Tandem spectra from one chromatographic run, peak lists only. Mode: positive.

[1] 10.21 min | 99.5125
[97.0091,999]
[87.0049,421]
[96.0099,379]
[88.0059,146]
[98.0067,94]
[82.9985,71]
[87.9715,51]
[92.9502,42]
[74.9362,40]
[93.9554,36]
[79.0591,16]

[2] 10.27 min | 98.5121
[87.0047,999]
[96.0095,830]
[97.0094,457]
[90.9485,188]
[88.0271,139]
[77.9995,95]
[92.9502,87]

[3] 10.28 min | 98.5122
[87.0042,999]
[96.0092,703]
[95.0128,508]
[86.0040,211]
[97.0118,169]
[88.0037,120]
[88.0211,98]

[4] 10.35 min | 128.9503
[128.9517,999]
[114.9698,858]
[97.0081,155]

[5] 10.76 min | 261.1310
[261.1277,999]
[237.9409,400]
[207.8481,185]
[84.9585,165]
[255.9164,165]
[202.9267,155]
[212.9658,155]
[214.9285,150]
[236.9065,145]
[169.9332,140]
[178.9233,140]
[195.8750,140]
[91.9556,135]
[212.0082,130]

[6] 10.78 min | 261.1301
[261.1288,999]
[224.9059,189]
[196.9214,141]
[256.0118,121]
[185.8593,118]
[174.8625,112]
[208.8810,109]
[246.0093,106]
[152.9331,103]
[236.8910,100]
[223.8978,94]
[85.1000,88]
[129.9004,88]
[214.9264,77]

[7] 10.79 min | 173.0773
[148.9759,999]
[173.0773,937]
[150.0130,637]
[122.0204,393]
[130.9650,382]
[149.9376,355]
[131.9311,320]
[149.9629,281]
[167.9733,274]
[130.0563,185]
[132.0033,181]
[142.9734,181]
[112.9582,154]
[85.9428,131]

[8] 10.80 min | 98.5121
[87.0029,999]
[96.0092,780]
[86.0055,234]
[95.0127,192]
[90.9467,167]
[89.9698,53]

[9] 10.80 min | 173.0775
[173.0798,999]
[148.9744,517]
[150.0136,426]
[84.9601,284]
[128.9856,205]
[155.9755,205]
[102.9478,201]
[122.0244,170]
[131.9285,142]
[104.0075,130]
[169.0270,130]
[149.9595,122]
[120.8630,115]
[142.9649,115]

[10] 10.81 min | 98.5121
[96.0092,999]
[87.0037,383]
[86.0057,320]
[77.9991,150]
[90.9480,108]
[95.0086,101]

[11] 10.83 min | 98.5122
[96.0094,999]
[87.0043,970]
[86.0081,142]
[92.0783,127]
[80.9720,113]
[90.9483,101]
[97.0087,101]

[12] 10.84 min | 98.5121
[87.0038,999]
[96.0093,871]
[95.0138,298]
[90.9468,196]
[77.0026,146]
[86.0073,54]
[74.9545,50]

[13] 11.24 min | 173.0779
[173.0777,999]
[149.9403,461]
[148.9758,366]
[122.0209,133]
[131.9248,123]
[132.0025,114]
[150.0100,114]
[162.9497,102]
[130.9675,97]
[130.0667,83]
[165.0791,72]
[90.9024,68]
[130.9892,68]
[140.9549,68]

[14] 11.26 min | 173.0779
[173.0783,999]
[167.9477,209]
[149.9392,174]
[130.0639,108]
[148.9772,108]
[132.9547,71]
[149.9580,71]
[88.0124,60]
[102.9483,60]
[169.0182,59]
[131.9352,57]
[159.0631,55]
[149.9788,49]
[150.0136,46]

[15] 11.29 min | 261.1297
[261.1310,999]
[176.0655,244]
[146.8772,169]
[152.9280,151]
[242.9375,115]
[148.9663,107]
[219.9290,107]
[233.1218,102]
[254.9519,89]
[220.9315,75]
[257.7434,67]

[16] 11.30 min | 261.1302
[261.1288,999]
[259.1145,175]
[147.0536,81]
[196.9220,81]
[254.8878,81]
[236.8810,59]
[168.9276,57]
[196.9564,47]

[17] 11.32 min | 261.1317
[261.1316,999]
[236.9213,92]
[237.9500,89]
[224.9507,69]
[168.9240,65]
[243.9266,64]
[102.0918,62]
[164.9401,46]

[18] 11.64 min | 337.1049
[140.9596,999]
[222.2360,939]
[148.1196,859]
[151.0898,859]
[283.7544,819]
[335.2659,779]
[91.0509,639]
[335.2335,579]
[195.1231,459]
[254.2422,420]
[295.1107,340]

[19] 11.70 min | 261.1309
[261.1299,999]
[131.0583,136]
[217.0944,107]
[259.1170,70]
[215.1174,32]

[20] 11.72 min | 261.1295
[261.1306,999]
[200.1580,84]
[258.2882,42]

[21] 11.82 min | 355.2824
[355.2845,999]
[338.3207,92]
[353.2302,77]
[172.1020,65]
[312.7986,55]
[205.1673,43]

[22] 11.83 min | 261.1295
[261.1313,999]
[259.1166,83]
[259.2683,72]
[241.8621,48]

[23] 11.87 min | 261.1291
[261.1295,999]
[232.0541,64]
[259.1071,54]
[107.0562,45]
[169.0858,44]

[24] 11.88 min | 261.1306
[261.1295,999]
[259.1129,181]
[80.9465,91]
[166.0006,56]
[259.2178,37]

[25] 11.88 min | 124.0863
[124.0861,999]
[123.0890,127]
[123.0644,47]

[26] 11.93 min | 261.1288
[261.1322,999]
[129.0517,75]
[259.1222,62]
[242.8917,43]

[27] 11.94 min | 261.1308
[261.1311,999]
[259.1117,115]
[135.0975,105]
[208.8904,75]
[231.8866,75]
[228.9330,60]

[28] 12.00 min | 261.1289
[261.1323,999]
[237.8840,114]
[233.9077,100]
[218.0984,89]
[259.2823,89]
[259.1129,78]
[213.8775,73]
[254.8737,50]

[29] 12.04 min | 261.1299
[261.1304,999]
[259.1168,144]
[232.8944,96]
[136.0863,71]
[219.0692,63]
[228.9179,50]
[218.1416,48]

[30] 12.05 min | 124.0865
[124.0859,999]
[83.0604,69]

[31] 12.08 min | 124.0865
[124.0863,999]
[107.0254,75]

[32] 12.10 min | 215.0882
[215.0907,999]
[144.0872,68]

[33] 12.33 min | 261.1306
[261.1310,999]
[211.1716,130]
[223.1173,99]
[80.9475,92]

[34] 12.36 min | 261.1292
[261.1300,999]
[239.8895,173]
[255.9545,160]
[201.1157,132]
[254.9484,128]
[114.9480,104]
[259.1167,104]
[226.8936,92]
[236.8839,88]

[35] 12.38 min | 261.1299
[261.1324,999]
[236.9380,111]
[154.9329,93]
[215.0858,75]
[236.8797,64]

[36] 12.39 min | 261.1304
[261.1296,999]
[191.1023,106]
[176.0785,95]
[256.9480,65]
[220.8679,59]
[259.2809,56]

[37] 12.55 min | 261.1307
[191.8762,999]
[79.0594,863]
[259.1147,545]
[242.8770,386]
[249.9062,250]

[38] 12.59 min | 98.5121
[87.0046,999]
[96.0085,962]
[77.9981,316]
[95.0109,200]
[90.9478,171]
[97.0086,163]
[86.0085,137]
[77.0680,126]
[82.9949,67]

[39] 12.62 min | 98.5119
[96.0088,999]
[87.0043,546]
[97.0098,207]
[90.9478,119]
[86.0082,104]
[88.9518,61]
[86.8750,47]
[88.0059,41]
[93.8609,22]

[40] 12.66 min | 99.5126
[97.0095,999]
[96.0093,926]
[87.0044,623]
[88.0048,119]
[98.0059,117]
[78.0000,106]
[90.9478,67]
[96.9500,65]
[74.9400,50]
[94.0260,38]
[97.1354,37]

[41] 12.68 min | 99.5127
[96.0098,999]
[97.0095,721]
[87.0038,579]
[88.0048,143]
[92.9496,105]
[77.9971,82]
[98.0071,70]
[95.9641,56]
[78.9978,41]
[95.8798,41]
[90.9434,38]
[97.0345,28]
[89.0020,26]
[97.9573,21]

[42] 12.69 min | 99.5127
[97.0096,999]
[87.0043,899]
[96.0092,505]
[88.0057,176]
[80.9645,89]
[98.0124,79]
[90.9491,72]
[87.1138,55]
[89.0038,55]
[95.9866,55]
[78.9995,52]
[86.8989,49]
[97.0660,49]
[74.9376,39]

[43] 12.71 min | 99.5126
[97.0095,999]
[87.0041,780]
[96.0088,567]
[88.0041,334]
[98.0104,113]
[88.0242,106]
[77.9992,60]
[96.9892,53]
[96.1335,52]
[82.9972,50]
[92.9457,30]
[97.0557,21]

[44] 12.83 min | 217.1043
[217.1026,999]
[116.9738,111]
[157.8949,102]
[192.9655,100]
[210.9456,91]
[94.8997,87]
[147.9786,75]
[170.9148,75]
[170.1396,71]
[112.9930,69]
[133.9250,69]
[136.0037,51]
[115.9996,49]
[169.9517,44]

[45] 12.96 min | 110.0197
[96.0095,999]
[87.0042,739]
[86.0068,315]
[87.0313,123]
[105.0141,92]
[90.9503,82]
[86.9426,72]

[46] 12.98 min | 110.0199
[87.0047,999]
[96.0096,697]
[95.0127,308]
[104.0196,167]
[99.0115,161]
[105.0119,135]
[89.0456,129]
[86.0066,100]
[78.0001,94]
[104.0670,41]

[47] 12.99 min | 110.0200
[96.0090,999]
[87.0039,863]
[95.0120,457]
[105.0148,204]
[99.0132,126]
[90.1123,124]
[78.0000,112]
[86.0017,83]
[77.0024,68]
[87.0826,68]

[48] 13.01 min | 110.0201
[96.0092,999]
[87.0047,677]
[95.0101,454]
[86.0058,278]
[88.0068,260]
[77.9976,149]
[90.9475,139]
[110.0212,135]
[99.0135,125]

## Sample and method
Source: Homo sapiens
Acquired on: maXis
Study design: Fecal samples from American Gut Project participants, a subset chosen for high or low plant consumption.
Preparation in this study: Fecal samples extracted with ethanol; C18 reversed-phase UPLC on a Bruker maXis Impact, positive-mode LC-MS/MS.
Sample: method: C18 RP-UPLC, Bruker maXis Impact, positive mode; extract: ethanol; material: feces
Data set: AGP high/low plant consumption subset
MassIVE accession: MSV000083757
